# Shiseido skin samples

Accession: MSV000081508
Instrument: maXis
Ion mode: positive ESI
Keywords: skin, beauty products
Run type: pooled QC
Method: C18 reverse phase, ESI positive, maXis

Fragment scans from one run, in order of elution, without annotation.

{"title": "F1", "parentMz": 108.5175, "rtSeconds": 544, "peaks": [[98.008, 9999]]}

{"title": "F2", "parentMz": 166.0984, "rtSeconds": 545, "peaks": [[83.061, 2053], [124.087, 3427], [166.101, 9999]]}

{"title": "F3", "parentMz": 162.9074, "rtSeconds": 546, "peaks": [[111.066, 6567], [116.950, 8385], [124.088, 9999], [131.950, 2021], [132.968, 7377], [162.907, 9897]]}

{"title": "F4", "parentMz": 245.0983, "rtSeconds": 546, "peaks": [[124.078, 494], [133.972, 607], [161.079, 297], [202.901, 1031], [238.919, 1271], [245.098, 9999]]}

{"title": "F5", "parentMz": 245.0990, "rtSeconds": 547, "peaks": [[107.966, 1451], [183.863, 327], [209.854, 1778], [245.098, 9999]]}

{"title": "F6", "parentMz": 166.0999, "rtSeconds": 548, "peaks": [[80.944, 4212], [124.084, 9999], [125.081, 6570], [164.023, 3593]]}

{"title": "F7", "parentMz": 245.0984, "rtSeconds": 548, "peaks": [[205.163, 525], [210.879, 1050], [238.940, 2029], [245.096, 9999]]}

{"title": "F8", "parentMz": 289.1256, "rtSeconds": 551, "peaks": [[80.947, 1561], [83.023, 1398], [88.996, 1924], [184.891, 1089], [184.935, 345], [253.220, 1633], [261.935, 1089], [271.914, 1578], [287.143, 1525], [289.129, 9999]]}

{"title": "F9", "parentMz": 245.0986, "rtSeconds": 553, "peaks": [[124.078, 2291], [156.888, 2052], [187.071, 1434], [245.099, 9999]]}

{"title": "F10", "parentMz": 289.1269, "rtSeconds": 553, "peaks": [[95.886, 388], [107.965, 1529], [175.036, 1675], [184.890, 1990], [241.040, 1795], [289.126, 9999]]}

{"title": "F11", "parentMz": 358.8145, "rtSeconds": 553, "peaks": [[190.048, 3346], [190.904, 6692], [209.915, 2115], [218.999, 2153], [238.909, 3115], [311.217, 3039], [313.197, 3383], [356.820, 2384], [357.183, 5693], [357.231, 9999]]}

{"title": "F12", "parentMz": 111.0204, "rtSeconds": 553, "peaks": [[98.972, 9999]]}

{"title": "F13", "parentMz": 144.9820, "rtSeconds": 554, "peaks": [[103.956, 1712], [121.965, 9999], [124.945, 329], [144.980, 5927]]}

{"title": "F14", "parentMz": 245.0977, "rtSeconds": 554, "peaks": [[124.082, 1241], [193.913, 1200], [194.106, 1186], [202.146, 1780], [203.159, 1020], [204.053, 1034], [208.090, 662], [221.999, 1366], [225.907, 1227], [245.100, 9999]]}

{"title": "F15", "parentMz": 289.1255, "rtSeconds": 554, "peaks": [[90.981, 1639], [188.115, 1029], [220.928, 820], [287.139, 1174], [289.128, 9999]]}

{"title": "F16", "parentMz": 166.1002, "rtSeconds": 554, "peaks": [[80.952, 1825], [96.922, 966], [124.089, 1467], [124.106, 1806], [146.934, 1664], [148.116, 948], [149.079, 1717], [151.182, 1180], [166.096, 9999]]}

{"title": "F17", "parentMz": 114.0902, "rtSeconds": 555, "peaks": [[114.091, 9999], [114.194, 500], [114.246, 525]]}

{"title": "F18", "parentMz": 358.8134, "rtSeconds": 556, "peaks": [[190.902, 9999], [191.909, 1929], [220.933, 1432], [245.114, 1749], [259.985, 1391], [319.171, 1511], [322.827, 1332], [323.129, 1988], [357.192, 1471], [357.232, 1710]]}

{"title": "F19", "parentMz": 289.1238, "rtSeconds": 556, "peaks": [[190.901, 818], [220.929, 957], [231.147, 781], [238.945, 1083], [242.855, 831], [270.877, 529], [282.907, 907], [287.151, 617], [287.194, 743], [289.126, 9999]]}

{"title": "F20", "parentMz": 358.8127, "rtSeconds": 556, "peaks": [[88.055, 2754], [190.902, 9999], [192.946, 2851], [208.896, 3442], [208.921, 2983], [220.938, 4558], [314.944, 2788], [315.248, 3835], [357.195, 5932], [357.263, 2622]]}

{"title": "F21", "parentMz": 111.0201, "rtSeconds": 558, "peaks": [[106.015, 9999]]}

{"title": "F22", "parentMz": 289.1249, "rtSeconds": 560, "peaks": [[135.968, 264], [220.930, 538], [240.949, 293], [287.108, 626], [289.125, 9999]]}

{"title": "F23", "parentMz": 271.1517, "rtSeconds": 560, "peaks": [[112.989, 1977], [126.054, 1941], [143.140, 1391], [183.141, 1410], [197.114, 494], [248.002, 1117], [249.970, 2051], [271.151, 9999]]}

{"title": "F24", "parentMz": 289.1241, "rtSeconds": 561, "peaks": [[186.892, 802], [196.837, 884], [220.927, 849], [235.136, 1037], [248.000, 1391], [289.125, 9999]]}

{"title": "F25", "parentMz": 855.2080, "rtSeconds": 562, "peaks": [[225.050, 984], [249.992, 1113], [268.993, 1810], [286.011, 1200], [299.060, 1451], [355.068, 1673], [357.070, 2888], [360.026, 1717], [373.092, 1566], [855.199, 9999]]}

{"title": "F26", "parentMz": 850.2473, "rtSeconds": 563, "peaks": [[99.084, 4140], [299.059, 7738], [355.071, 9999], [356.073, 5942], [371.096, 7411], [372.102, 4604], [373.085, 5288], [429.085, 4277], [445.118, 4033], [446.127, 3759]]}

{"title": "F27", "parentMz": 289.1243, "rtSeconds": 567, "peaks": [[158.962, 1282], [220.941, 1603], [233.003, 2093], [269.909, 1346], [289.124, 9999]]}

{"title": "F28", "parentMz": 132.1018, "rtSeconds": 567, "peaks": [[86.166, 627], [100.510, 3452], [113.971, 3686], [132.104, 9999]]}

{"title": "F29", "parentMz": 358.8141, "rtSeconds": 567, "peaks": [[90.977, 3193], [163.081, 3781], [175.031, 3571], [184.902, 2815], [190.900, 9999], [208.908, 3530], [226.962, 2185], [288.922, 2479], [313.206, 2898], [357.208, 2142]]}

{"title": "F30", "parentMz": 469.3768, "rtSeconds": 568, "peaks": [[104.972, 1503], [157.082, 2135], [162.905, 2209], [262.998, 1517], [319.215, 1399], [421.820, 1472], [466.491, 1620], [467.210, 1208], [467.255, 1340], [469.377, 9999]]}

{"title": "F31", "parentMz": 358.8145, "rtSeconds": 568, "peaks": [[85.045, 6791], [184.890, 5970], [190.903, 9999], [191.905, 6943], [211.908, 7837], [220.936, 6046], [290.055, 6268], [331.187, 5447], [341.231, 8059], [357.223, 9105]]}

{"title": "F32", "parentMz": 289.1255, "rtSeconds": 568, "peaks": [[101.082, 450], [246.980, 688], [289.124, 9999]]}

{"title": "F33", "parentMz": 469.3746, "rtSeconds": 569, "peaks": [[124.036, 1344], [129.054, 1182], [258.966, 1300], [287.170, 1610], [353.222, 1506], [393.029, 1433], [466.533, 2112], [467.109, 1256], [467.529, 1477], [469.379, 9999]]}

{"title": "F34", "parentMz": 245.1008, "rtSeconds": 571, "peaks": [[107.965, 1476], [176.976, 661], [205.148, 804], [238.916, 485], [239.921, 1311], [245.098, 9999]]}

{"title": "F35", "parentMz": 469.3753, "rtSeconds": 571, "peaks": [[175.115, 1637], [277.042, 1327], [287.181, 2690], [301.166, 1345], [355.216, 1327], [385.133, 1618], [400.814, 1764], [449.334, 1327], [466.524, 1637], [469.374, 9999]]}

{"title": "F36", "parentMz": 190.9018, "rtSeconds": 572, "peaks": [[150.086, 2983], [154.937, 2661], [156.032, 3872], [160.843, 443], [173.019, 2016], [184.995, 2863], [190.902, 9999]]}

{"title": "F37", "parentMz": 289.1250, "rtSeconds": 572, "peaks": [[107.086, 9999], [177.857, 7102], [220.932, 9158], [244.842, 4392], [270.835, 8598], [287.280, 5329]]}

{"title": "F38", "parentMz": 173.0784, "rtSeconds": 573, "peaks": [[135.928, 1194], [143.262, 171], [173.079, 9999]]}

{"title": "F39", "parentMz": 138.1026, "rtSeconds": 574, "peaks": [[136.967, 2719], [137.081, 4055], [137.109, 4331], [137.968, 2627], [138.055, 2903], [138.103, 9999], [138.128, 2856]]}

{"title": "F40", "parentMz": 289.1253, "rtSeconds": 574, "peaks": [[165.094, 3379], [184.886, 7197], [188.120, 2433], [195.116, 3413], [204.081, 2939], [222.918, 1621], [287.143, 7363], [289.123, 9999]]}

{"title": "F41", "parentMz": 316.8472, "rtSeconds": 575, "peaks": [[120.986, 3396], [133.090, 5283], [158.969, 3208], [246.982, 3132], [269.864, 4265], [274.139, 2905], [275.184, 2944], [300.248, 2151], [315.179, 9999], [315.245, 2905]]}

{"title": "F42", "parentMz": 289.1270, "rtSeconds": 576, "peaks": [[80.966, 1330], [89.063, 1688], [270.243, 861], [271.115, 1071], [287.150, 1575], [289.123, 9999]]}

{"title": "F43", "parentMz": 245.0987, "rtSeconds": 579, "peaks": [[107.967, 4772], [108.061, 2149], [124.087, 2851], [125.974, 1765], [153.976, 1877], [158.967, 1516], [163.084, 498], [176.125, 2171], [185.887, 1651], [245.102, 9999]]}

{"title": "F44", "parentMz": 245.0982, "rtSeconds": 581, "peaks": [[107.965, 354], [145.099, 1120], [162.970, 857], [175.124, 948], [197.991, 1177], [218.077, 480], [238.917, 834], [245.097, 9999]]}

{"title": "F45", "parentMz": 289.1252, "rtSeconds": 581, "peaks": [[90.974, 4336], [158.027, 2121], [189.111, 396], [226.993, 956], [270.884, 1655], [289.124, 9999]]}

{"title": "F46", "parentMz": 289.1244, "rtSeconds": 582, "peaks": [[156.039, 930], [168.836, 377], [184.886, 742], [218.914, 222], [220.943, 1583], [231.124, 842], [236.898, 786], [271.009, 277], [289.123, 9999]]}

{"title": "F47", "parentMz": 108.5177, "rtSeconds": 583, "peaks": [[108.078, 9999]]}

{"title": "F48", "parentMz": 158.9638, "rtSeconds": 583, "peaks": [[90.977, 9999]]}

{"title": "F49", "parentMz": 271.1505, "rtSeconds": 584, "peaks": [[158.908, 2012], [203.021, 2578], [204.064, 2719], [213.101, 1416], [230.092, 538], [247.963, 2295], [247.997, 1020], [271.154, 9999]]}

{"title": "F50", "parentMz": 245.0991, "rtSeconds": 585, "peaks": [[124.085, 1871], [186.923, 1365], [200.025, 1774], [204.954, 1793], [215.890, 1169], [222.121, 1423], [239.923, 1578], [240.911, 1169], [245.099, 9999]]}

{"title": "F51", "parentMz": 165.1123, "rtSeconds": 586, "peaks": [[124.089, 1411], [148.081, 331], [165.111, 9999]]}

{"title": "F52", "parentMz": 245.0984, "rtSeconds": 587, "peaks": [[107.968, 1772], [163.098, 933], [184.890, 1260], [195.077, 1104], [220.886, 1384], [221.178, 171], [222.030, 1166], [225.902, 1244], [245.100, 9999]]}

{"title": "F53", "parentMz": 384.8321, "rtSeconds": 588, "peaks": [[80.946, 3788], [216.922, 5385], [269.060, 3907], [283.150, 3729], [331.217, 3966], [339.093, 3670], [361.251, 4851], [367.993, 4674], [383.217, 9999], [383.318, 3670]]}

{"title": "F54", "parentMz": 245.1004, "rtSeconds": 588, "peaks": [[175.150, 699], [177.015, 1526], [185.081, 1377], [187.102, 995], [198.084, 657], [198.142, 635], [198.188, 275], [200.976, 1123], [201.094, 1822], [245.098, 9999]]}

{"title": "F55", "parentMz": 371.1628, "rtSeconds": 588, "peaks": [[175.035, 1351], [304.981, 2027], [311.260, 1795], [314.847, 1409], [324.329, 1467], [353.163, 1216], [368.421, 1274], [369.289, 4480], [369.424, 2008], [371.164, 9999]]}

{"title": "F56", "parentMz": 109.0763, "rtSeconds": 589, "peaks": [[98.512, 4472], [109.076, 9999]]}

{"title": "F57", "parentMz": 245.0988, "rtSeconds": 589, "peaks": [[105.095, 1416], [107.967, 1520], [124.103, 1350], [160.089, 1494], [192.910, 931], [197.988, 288], [238.920, 459], [245.101, 9999]]}

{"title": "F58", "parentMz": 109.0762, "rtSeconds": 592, "peaks": [[108.064, 1731], [108.515, 2893], [109.076, 9999]]}

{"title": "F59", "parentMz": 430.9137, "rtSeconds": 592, "peaks": [[90.989, 1981], [158.964, 6225], [226.951, 9999], [294.937, 4199], [311.310, 1650], [319.050, 1933], [361.260, 1579], [371.002, 2240], [429.118, 2004], [429.256, 5400]]}

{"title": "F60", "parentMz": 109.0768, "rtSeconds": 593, "peaks": [[109.079, 9999]]}
